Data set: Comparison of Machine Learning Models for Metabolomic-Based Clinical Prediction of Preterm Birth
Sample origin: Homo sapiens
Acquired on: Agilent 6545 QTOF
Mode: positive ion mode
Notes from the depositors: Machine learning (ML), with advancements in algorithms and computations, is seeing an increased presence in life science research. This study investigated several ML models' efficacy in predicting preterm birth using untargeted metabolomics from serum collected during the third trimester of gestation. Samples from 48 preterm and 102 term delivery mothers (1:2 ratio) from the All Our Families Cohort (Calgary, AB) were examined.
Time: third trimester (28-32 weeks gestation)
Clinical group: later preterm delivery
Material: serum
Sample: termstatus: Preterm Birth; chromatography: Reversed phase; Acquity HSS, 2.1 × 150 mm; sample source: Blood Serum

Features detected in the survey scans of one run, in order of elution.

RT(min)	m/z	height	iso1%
9.66	425.213	3.4e3	18
9.66	597.898	2.3e3	26
9.66	270.623	1.9e3	-
9.67	436.798	3.8e3	47
9.67	293.150	3.9e3	15
9.67	524.273	3.2e3	-
9.67	503.320	3.1e3	-
9.67	334.197	1.4e3	-
9.68	578.362	3.6e3	63
9.68	855.563	2.8e3	-
9.68	627.297	2.1e3	-
9.68	972.576	1.3e3	-
9.69	610.307	6.9e3	22
9.69	303.646	2.1e3	33
9.69	558.292	2.1e3	-
9.69	619.256	1.0e3	37
9.69	856.566	1.0e3	34
9.70	287.632	4.0e3	25
9.70	547.296	2.6e3	48
9.70	287.129	2.6e3	-
9.70	604.290	2.6e3	30
9.70	546.794	2.1e3	-
9.70	564.307	9.2e2	-
9.70	798.978	6.9e3	88
9.70	288.633	6.1e3	37
9.70	548.298	4.1e3	49
9.70	550.301	1.9e3	54
9.70	807.964	1.4e3	68
9.70	832.969	1.1e3	72
9.71	289.631	2.4e3	37
9.71	563.311	2.1e3	-
9.71	271.657	1.1e3	-
9.73	200.200	7.2e3	11
9.73	810.977	3.0e3	77
9.73	559.295	1.6e3	38
9.73	563.813	1.3e3	-
9.73	822.976	1.1e3	80
9.73	607.400	1.1e3	31
9.73	561.297	9.5e2	40
9.73	562.301	9.5e2	-
